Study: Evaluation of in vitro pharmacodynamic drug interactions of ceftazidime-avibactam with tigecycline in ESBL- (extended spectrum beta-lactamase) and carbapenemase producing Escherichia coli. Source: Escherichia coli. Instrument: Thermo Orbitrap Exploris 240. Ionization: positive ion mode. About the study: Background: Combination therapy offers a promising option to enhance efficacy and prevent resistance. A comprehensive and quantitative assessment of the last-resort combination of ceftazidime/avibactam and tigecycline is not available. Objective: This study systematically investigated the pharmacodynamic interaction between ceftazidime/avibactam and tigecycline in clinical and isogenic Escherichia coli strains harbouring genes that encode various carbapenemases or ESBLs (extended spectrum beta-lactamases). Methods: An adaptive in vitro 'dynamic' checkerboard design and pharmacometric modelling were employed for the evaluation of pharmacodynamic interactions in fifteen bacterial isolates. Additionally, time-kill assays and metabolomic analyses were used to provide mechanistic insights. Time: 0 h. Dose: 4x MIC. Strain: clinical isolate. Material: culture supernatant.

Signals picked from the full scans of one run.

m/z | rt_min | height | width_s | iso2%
458.109 | 7.55 | 9.7e5 | 6 | 12
420.093 | 7.55 | 8.9e5 | 5 | 14
116.073 | 7.57 | 5.5e5 | 9 | -
104.070 | 7.58 | 3.0e6 | 12 | -
87.044 | 7.58 | 1.1e6 | 6 | -
86.060 | 7.58 | 9.2e5 | 6 | -
122.924 | 7.58 | 7.4e5 | 6 | -
277.118 | 7.60 | 7.9e5 | 5 | -
435.271 | 7.62 | 5.7e6 | 7 | 3
407.265 | 7.62 | 5.0e6 | 7 | 3
281.101 | 7.62 | 2.8e6 | 5 | 6
247.129 | 7.62 | 2.4e6 | 4 | -
337.056 | 7.62 | 1.3e6 | 4 | -
239.154 | 7.62 | 1.3e6 | 4 | -
299.100 | 7.62 | 1.2e6 | 5 | -
400.201 | 7.62 | 1.2e6 | 4 | -
445.221 | 7.62 | 1.2e6 | 7 | -
473.227 | 7.62 | 8.8e5 | 5 | -
329.030 | 7.62 | 6.9e5 | 7 | -
439.243 | 7.62 | 5.7e5 | 5 | -
608.280 | 7.62 | 5.7e5 | 6 | -
120.081 | 7.63 | 2.8e6 | 39 | -
292.117 | 7.63 | 1.9e6 | 4 | -
164.092 | 7.63 | 9.9e5 | 4 | -
254.161 | 7.63 | 7.7e5 | 5 | -
144.102 | 7.63 | 6.0e5 | 11 | -
146.081 | 7.63 | 5.3e5 | 5 | -
265.035 | 7.65 | 1.2e6 | 5 | -
244.213 | 7.65 | 6.8e5 | 6 | -
242.150 | 7.66 | 6.0e6 | 6 | -
404.169 | 7.68 | 1.5e6 | 4 | -
411.236 | 7.68 | 1.2e6 | 4 | -
225.171 | 7.68 | 8.7e5 | 4 | -
313.163 | 7.68 | 7.0e5 | 4 | -
433.219 | 7.68 | 7.0e5 | 7 | -
327.017 | 7.68 | 6.8e5 | 5 | -
593.341 | 7.68 | 6.5e5 | 4 | -
397.221 | 7.68 | 5.7e5 | 4 | -
233.149 | 7.69 | 5.2e6 | 7 | -
275.207 | 7.69 | 5.0e6 | 21 | -
289.062 | 7.69 | 5.0e6 | 4 | -
509.211 | 7.69 | 2.6e6 | 4 | -
592.248 | 7.69 | 1.4e6 | 4 | -
328.127 | 7.69 | 1.3e6 | 6 | -
521.248 | 7.69 | 8.8e5 | 4 | -
216.207 | 7.69 | 5.7e5 | 4 | -
366.213 | 7.71 | 6.8e6 | 8 | 3
303.202 | 7.71 | 2.3e6 | 5 | -
454.302 | 7.71 | 2.1e6 | 12 | -
420.153 | 7.71 | 2.0e6 | 5 | -
500.355 | 7.71 | 1.3e6 | 7 | -
555.386 | 7.71 | 1.2e6 | 12 | -
233.095 | 7.71 | 7.3e5 | 5 | -
190.053 | 7.71 | 6.7e5 | 5 | -
226.118 | 7.71 | 5.8e5 | 6 | -
427.255 | 7.72 | 1.1e6 | 5 | -
571.265 | 7.72 | 1.0e6 | 7 | -
434.192 | 7.72 | 7.6e5 | 5 | -
447.245 | 7.72 | 7.5e5 | 6 | -
74.060 | 7.72 | 7.4e5 | 9 | -
471.256 | 7.72 | 7.2e5 | 7 | -
382.197 | 7.74 | 5.7e6 | 6 | -
462.198 | 7.74 | 1.6e6 | 6 | -
290.171 | 7.74 | 1.3e6 | 13 | -
740.392 | 7.74 | 6.5e5 | 9 | -
373.208 | 7.74 | 5.7e5 | 7 | -
173.128 | 7.76 | 2.5e6 | 6 | -
225.098 | 7.77 | 4.9e6 | 7 | -
201.123 | 7.77 | 2.0e6 | 6 | -
277.085 | 7.77 | 1.2e6 | 7 | -
215.127 | 7.77 | 7.7e5 | 5 | -
400.208 | 7.79 | 2.7e6 | 9 | 13
336.158 | 7.79 | 2.1e6 | 7 | -
272.197 | 7.79 | 1.9e6 | 10 | -
554.292 | 7.79 | 1.3e6 | 11 | -
199.108 | 7.79 | 1.3e6 | 7 | -
143.081 | 7.79 | 1.1e6 | 9 | -
300.203 | 7.79 | 9.7e5 | 6 | -
173.092 | 7.79 | 8.3e5 | 6 | -
452.190 | 7.80 | 8.7e5 | 7 | -
259.153 | 7.80 | 8.2e5 | 6 | -
246.145 | 7.82 | 9.3e5 | 6 | -
570.324 | 7.83 | 3.6e6 | 8 | -
405.213 | 7.83 | 3.5e6 | 14 | -
364.198 | 7.83 | 1.8e6 | 4 | -
721.387 | 7.83 | 6.1e5 | 15 | -
230.150 | 7.85 | 3.0e6 | 6 | -
359.265 | 7.85 | 2.6e6 | 16 | -
341.182 | 7.85 | 2.2e6 | 6 | -
104.053 | 7.85 | 1.7e6 | 7 | -
233.095 | 7.85 | 9.3e5 | 5 | -
116.068 | 7.85 | 5.5e5 | 17 | -
302.171 | 7.86 | 1.4e6 | 6 | -
222.076 | 7.88 | 2.1e6 | 6 | -
412.182 | 7.88 | 5.3e5 | 6 | -
483.292 | 7.89 | 5.3e6 | 8 | 4
428.214 | 7.89 | 3.9e6 | 6 | -
778.408 | 7.89 | 7.5e5 | 14 | -
398.168 | 7.89 | 7.4e5 | 6 | -
384.224 | 7.89 | 6.8e5 | 6 | -
409.171 | 7.89 | 6.3e5 | 6 | -
462.198 | 7.91 | 1.2e6 | 6 | -
213.160 | 7.91 | 9.3e5 | 6 | -
260.160 | 7.91 | 8.8e5 | 6 | -
719.417 | 7.91 | 8.7e5 | 6 | -
352.153 | 7.91 | 6.6e5 | 12 | -
305.134 | 7.91 | 6.1e5 | 9 | -
440.213 | 7.91 | 5.8e5 | 6 | -
74.060 | 7.91 | 5.5e5 | 7 | -
546.313 | 7.92 | 1.5e6 | 6 | -
143.118 | 7.92 | 8.0e5 | 6 | -
227.655 | 7.92 | 6.5e5 | 21 | -
620.349 | 7.92 | 5.6e5 | 6 | -
72.081 | 7.94 | 6.5e6 | 18 | -
253.118 | 7.96 | 4.9e6 | 6 | -
879.455 | 7.96 | 1.5e6 | 11 | 16
674.350 | 7.96 | 7.6e5 | 11 | -
277.118 | 7.97 | 3.1e6 | 6 | -
357.213 | 7.97 | 2.6e6 | 19 | -
535.250 | 7.97 | 2.2e6 | 6 | 4
265.121 | 7.97 | 1.5e6 | 6 | -
598.330 | 7.97 | 1.1e6 | 9 | -
320.181 | 7.97 | 8.2e5 | 11 | -
157.097 | 7.97 | 6.7e5 | 5 | -
378.169 | 7.97 | 6.3e5 | 5 | -
295.128 | 7.99 | 5.9e6 | 5 | -
129.102 | 7.99 | 3.0e6 | 5 | -
424.207 | 7.99 | 2.4e6 | 4 | -
434.192 | 7.99 | 7.0e5 | 5 | -
385.219 | 7.99 | 5.4e5 | 6 | -
188.105 | 8.00 | 2.4e6 | 4 | -
385.124 | 8.02 | 3.2e6 | 4 | -
341.134 | 8.02 | 2.2e6 | 4 | -
71.068 | 8.02 | 7.9e5 | 6 | -
713.066 | 8.03 | 6.1e5 | 11 | 81
338.050 | 8.05 | 8.8e5 | 10 | -
340.047 | 8.05 | 7.4e5 | 11 | -
285.047 | 8.05 | 7.0e5 | 11 | -
74.060 | 8.06 | 1.1e6 | 8 | -
173.128 | 8.08 | 1.4e6 | 10 | -
201.123 | 8.09 | 1.9e6 | 9 | -
292.129 | 8.09 | 8.0e5 | 8 | -
305.134 | 8.11 | 5.7e6 | 5 | -
277.085 | 8.11 | 5.5e6 | 8 | 4
258.108 | 8.11 | 1.4e6 | 6 | -
495.211 | 8.11 | 1.1e6 | 5 | -
182.048 | 8.11 | 5.3e5 | 5 | -
146.081 | 8.12 | 1.4e6 | 8 | -
400.207 | 8.12 | 1.2e6 | 7 | -
229.118 | 8.12 | 7.6e5 | 9 | 18
424.208 | 8.12 | 6.0e5 | 6 | -
291.170 | 8.12 | 6.0e5 | 11 | -
356.218 | 8.12 | 5.3e5 | 8 | -
257.149 | 8.14 | 2.8e6 | 12 | -
211.144 | 8.14 | 1.2e6 | 11 | -
185.092 | 8.14 | 1.0e6 | 7 | -
241.154 | 8.14 | 9.3e5 | 13 | -
359.265 | 8.14 | 8.2e5 | 6 | -
247.111 | 8.14 | 5.3e5 | 12 | -
267.108 | 8.16 | 1.4e6 | 7 | -
205.064 | 8.16 | 1.1e6 | 6 | -
227.139 | 8.16 | 8.0e5 | 14 | -
281.149 | 8.16 | 6.8e5 | 10 | -
174.076 | 8.16 | 5.5e5 | 8 | -
269.161 | 8.17 | 6.5e6 | 6 | 3
186.124 | 8.17 | 6.2e6 | 5 | -
118.086 | 8.17 | 5.3e6 | 4 | -
174.087 | 8.17 | 3.1e6 | 7 | 10
230.150 | 8.17 | 3.0e6 | 7 | -
267.101 | 8.17 | 2.9e6 | 7 | -
130.050 | 8.17 | 2.9e6 | 10 | -
462.198 | 8.17 | 1.6e6 | 5 | -
401.287 | 8.17 | 1.5e6 | 6 | -
336.158 | 8.17 | 1.4e6 | 5 | -
148.060 | 8.17 | 1.2e6 | 9 | -
169.097 | 8.17 | 1.2e6 | 5 | -
225.123 | 8.17 | 1.0e6 | 11 | -
199.108 | 8.17 | 9.7e5 | 9 | -
531.277 | 8.17 | 9.7e5 | 7 | -
265.154 | 8.17 | 9.7e5 | 13 | -
320.181 | 8.17 | 8.9e5 | 8 | -
247.129 | 8.17 | 8.1e5 | 7 | -
291.134 | 8.17 | 8.1e5 | 11 | -
447.245 | 8.17 | 7.5e5 | 7 | -
322.139 | 8.17 | 7.3e5 | 7 | -
197.128 | 8.17 | 7.1e5 | 12 | -
527.282 | 8.17 | 7.1e5 | 7 | -
239.139 | 8.17 | 6.9e5 | 11 | -
434.192 | 8.17 | 6.7e5 | 5 | -
213.087 | 8.17 | 6.4e5 | 10 | -
368.148 | 8.17 | 5.8e5 | 10 | -
305.113 | 8.17 | 5.6e5 | 6 | -
102.055 | 8.17 | 5.3e5 | 9 | -
120.081 | 8.19 | 1.6e6 | 9 | -
291.097 | 8.19 | 7.6e5 | 6 | -
410.203 | 8.19 | 7.4e5 | 4 | -
171.076 | 8.19 | 6.2e5 | 6 | -
435.271 | 8.19 | 5.5e5 | 5 | -
283.126 | 8.20 | 1.7e6 | 4 | -
82.945 | 8.22 | 3.2e6 | 6 | -
